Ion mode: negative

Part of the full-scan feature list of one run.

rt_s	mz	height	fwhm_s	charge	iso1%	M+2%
461	209.823	4.1e0	5	-	-	-
462	134.891	1.9e1	5	-	-	-
462	425.101	3.0e0	2	-	-	-
462	124.880	2.0e0	5	-	-	-
462	125.874	3.4e1	4	-	-	-
462	134.991	1.1e1	3	-	-	-
462	118.924	1.0e1	7	-	-	-
462	323.911	3.0e0	3	-	-	-
463	168.830	7.1e0	6	-	-	-
463	531.281	7.0e0	3	-	-	-
463	670.287	2.0e0	4	-	-	-
463	136.893	9.6e0	3	-	-	-
463	164.837	5.1e0	3	-	-	-
463	122.896	5.1e0	5	-	-	-
463	130.883	4.5e0	5	-	-	-
463	150.912	3.8e0	3	-	-	-
464	129.868	6.1e0	4	-	-	-
464	153.869	9.6e0	2	-	-	-
465	144.920	1.5e1	4	-	-	-
465	101.941	9.1e0	13	-	-	-
465	163.845	1.0e1	5	-	-	-
465	126.937	4.1e0	3	-	-	-
465	234.911	4.1e0	3	-	-	-
465	589.355	3.0e0	2	-	-	-
466	135.899	1.1e1	5	-	-	-
466	252.826	3.0e0	3	-	-	-
466	185.873	3.1e0	4	-	-	-
468	545.298	4.1e0	4	-	-	-
468	162.834	1.3e1	2	-	-	-
468	112.984	6.1e0	5	-	-	-
468	206.823	3.0e0	3	-	-	-
468	777.320	2.0e0	4	-	-	-
469	153.856	6.2e0	4	-	-	-
469	229.007	4.1e0	3	-	-	-
469	168.837	5.1e0	4	-	-	-
469	170.868	5.1e0	6	-	-	-
469	137.895	4.1e0	4	-	-	-
469	601.289	4.1e0	3	-	-	-
469	307.856	4.1e0	5	-	-	-
470	137.008	3.5e1	5	-	-	-
471	531.252	6.2e0	6	-	-	-
471	199.796	6.1e0	4	-	-	-
471	405.250	6.1e0	2	-	-	-
471	307.856	4.1e0	5	-	-	-
471	125.871	2.5e1	8	-	-	-
471	118.990	1.0e1	4	-	-	-
471	157.862	6.1e0	7	-	-	-
471	127.936	4.1e0	5	-	-	-
471	143.873	3.0e0	4	-	-	-
472	170.830	1.0e1	6	-	-	-
472	143.984	4.1e0	5	-	-	-
472	100.929	1.7e1	4	-	-	-
472	217.857	1.4e1	4	-	-	-
472	563.102	9.2e0	4	-	-	-
472	172.831	5.1e0	4	-	-	-
473	206.973	2.1e1	9	-	-	-
474	134.984	1.4e1	4	-	-	-
474	217.863	1.1e1	4	-	-	-
474	114.936	1.1e1	4	-	-	-
474	205.836	7.5e0	4	-	-	-
474	112.984	7.1e0	7	-	-	-
474	187.978	4.1e0	4	-	-	-
474	152.901	4.1e0	4	-	-	-
475	128.922	4.1e0	5	-	-	-
475	165.901	7.1e0	5	-	-	-
475	123.875	3.0e0	3	-	-	-
476	125.925	1.2e1	4	-	-	-
476	583.298	2.0e0	4	-	-	-
476	134.891	1.0e1	4	-	-	-
477	205.836	9.1e0	4	-	-	-
477	123.875	3.0e0	3	-	-	-
477	146.935	1.5e1	3	-	-	-
477	160.841	1.1e1	3	-	-	-
477	170.831	8.1e0	3	-	-	-
477	135.896	8.1e0	5	-	-	-
477	190.875	5.2e0	3	-	-	-
478	145.927	1.5e1	3	-	-	-
478	127.865	1.2e1	4	-	-	-
478	123.899	6.1e0	4	-	-	-
478	865.401	3.0e0	4	-	-	-
479	162.979	1.2e1	6	-	-	-
479	183.009	1.4e1	4	-	-	-
479	123.903	1.0e1	8	-	-	-
479	564.090	7.1e0	5	-	-	-
479	555.266	7.1e0	4	-	-	-
480	174.824	7.0e0	4	-	-	-
480	177.909	4.1e0	4	-	-	-
480	168.831	4.1e0	2	-	-	-
480	114.929	1.2e1	5	-	-	-
480	159.869	9.1e0	6	-	-	-
481	562.088	2.5e1	12	-	-	-
481	197.809	8.1e0	4	-	-	-
481	104.927	5.1e0	2	-	-	-
482	102.945	2.2e1	4	-	-	-
482	141.869	9.1e0	3	-	-	-
482	105.931	4.1e0	5	-	-	-
482	117.925	2.2e1	5	-	-	-
482	206.971	1.7e1	4	-	-	-
482	136.888	1.3e1	5	-	-	-
482	143.855	6.1e0	4	-	-	-
